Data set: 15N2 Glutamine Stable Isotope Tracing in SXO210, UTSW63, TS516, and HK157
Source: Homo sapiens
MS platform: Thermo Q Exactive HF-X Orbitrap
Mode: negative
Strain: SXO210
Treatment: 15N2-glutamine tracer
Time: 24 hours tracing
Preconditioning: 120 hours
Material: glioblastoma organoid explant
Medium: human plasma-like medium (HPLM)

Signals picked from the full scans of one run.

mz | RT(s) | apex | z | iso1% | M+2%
152.012 | 500 | 9.8e4 | - | - | -
126.019 | 500 | 9.3e4 | - | - | -
140.012 | 500 | 9.3e4 | - | - | -
131.082 | 501 | 1.1e6 | - | - | -
306.065 | 501 | 3.0e5 | - | - | -
218.035 | 501 | 2.1e5 | - | - | -
123.036 | 501 | 2.0e5 | - | - | -
350.040 | 501 | 1.6e5 | - | - | -
240.969 | 502 | 2.8e5 | - | - | -
125.899 | 502 | 2.8e5 | - | - | -
212.075 | 502 | 2.0e5 | - | - | -
366.014 | 502 | 1.9e5 | - | - | -
138.019 | 502 | 1.6e5 | - | - | -
489.142 | 502 | 1.6e5 | - | - | -
228.064 | 502 | 1.2e5 | - | - | -
511.124 | 502 | 1.2e5 | - | - | -
77.810 | 502 | 9.6e4 | - | - | -
369.986 | 504 | 3.6e5 | - | - | -
254.078 | 504 | 3.5e5 | - | - | -
410.050 | 504 | 2.5e5 | - | - | -
127.897 | 504 | 2.3e5 | - | - | -
273.086 | 504 | 2.1e5 | - | - | -
146.040 | 504 | 1.9e5 | - | - | -
143.046 | 504 | 1.3e5 | - | - | -
89.043 | 504 | 1.0e5 | - | - | -
123.902 | 505 | 9.3e5 | - | - | -
125.900 | 505 | 4.2e5 | - | - | -
195.051 | 505 | 3.6e5 | - | - | -
114.936 | 505 | 2.7e5 | - | - | -
329.055 | 505 | 2.7e5 | - | - | -
228.099 | 505 | 2.5e5 | - | - | -
371.985 | 505 | 2.3e5 | - | - | -
210.088 | 505 | 2.1e5 | - | - | -
76.520 | 505 | 1.9e5 | - | - | -
116.934 | 505 | 1.9e5 | - | - | -
160.007 | 505 | 1.7e5 | - | - | -
233.030 | 505 | 1.1e5 | - | - | -
227.201 | 505 | 1.0e5 | - | - | -
171.139 | 505 | 9.8e4 | - | - | -
94.991 | 505 | 9.2e4 | - | - | -
100.343 | 505 | 8.5e4 | - | - | -
367.989 | 506 | 6.3e5 | - | - | -
651.116 | 506 | 1.9e5 | - | - | -
613.160 | 506 | 1.9e5 | - | - | -
657.124 | 506 | 1.8e5 | - | - | -
300.491 | 506 | 1.5e5 | - | - | -
329.112 | 506 | 1.2e5 | - | - | -
345.029 | 506 | 1.2e5 | - | - | -
135.045 | 506 | 9.4e4 | - | - | -
129.032 | 507 | 8.5e5 | - | - | -
225.209 | 507 | 4.6e5 | - | - | -
288.066 | 507 | 4.3e5 | - | - | -
75.009 | 507 | 3.8e5 | - | - | -
635.142 | 507 | 3.5e5 | - | - | -
535.049 | 507 | 2.0e5 | - | - | -
244.022 | 507 | 1.7e5 | - | - | -
242.966 | 507 | 1.6e5 | - | - | -
170.997 | 507 | 1.5e5 | - | - | -
84.991 | 507 | 1.1e5 | - | - | -
187.061 | 507 | 1.1e5 | - | - | -
86.025 | 507 | 1.1e5 | - | - | -
337.063 | 508 | 6.9e5 | - | - | -
184.001 | 508 | 5.3e5 | - | - | -
497.093 | 508 | 3.9e5 | - | - | -
228.049 | 508 | 3.6e5 | - | - | -
513.067 | 508 | 3.0e5 | - | - | -
85.004 | 508 | 2.7e5 | - | - | -
321.037 | 508 | 2.0e5 | - | - | -
519.075 | 508 | 1.7e5 | - | - | -
102.037 | 508 | 1.5e5 | - | - | -
102.075 | 508 | 1.4e5 | - | - | -
244.014 | 508 | 1.4e5 | - | - | -
346.030 | 508 | 1.3e5 | - | - | -
85.030 | 508 | 1.2e5 | - | - | -
77.854 | 508 | 1.0e5 | - | - | -
331.055 | 509 | 6.8e5 | - | - | -
316.078 | 509 | 5.1e5 | - | - | -
353.037 | 509 | 4.8e5 | - | - | -
320.011 | 509 | 3.8e5 | - | - | -
129.019 | 509 | 3.6e5 | - | - | -
250.019 | 509 | 3.4e5 | - | - | -
169.025 | 509 | 2.9e5 | - | - | -
390.992 | 509 | 1.5e5 | - | - | -
119.011 | 509 | 1.4e5 | - | - | -
71.014 | 509 | 1.1e5 | - | - | -
84.009 | 509 | 8.1e4 | - | - | -
353.066 | 510 | 7.8e5 | 1 | 18 | -
103.053 | 510 | 6.3e5 | - | - | -
359.045 | 510 | 2.8e5 | - | - | -
266.004 | 510 | 1.6e5 | - | - | -
77.809 | 510 | 1.1e5 | - | - | -
375.018 | 512 | 3.8e5 | - | - | -
204.004 | 512 | 2.3e5 | - | - | -
143.035 | 512 | 1.3e5 | - | - | -
329.096 | 513 | 5.3e5 | - | - | -
334.054 | 513 | 2.5e5 | - | - | -
367.052 | 513 | 2.5e5 | - | - | -
96.009 | 513 | 1.6e5 | - | - | -
334.125 | 513 | 1.4e5 | - | - | -
297.153 | 513 | 1.2e5 | - | - | -
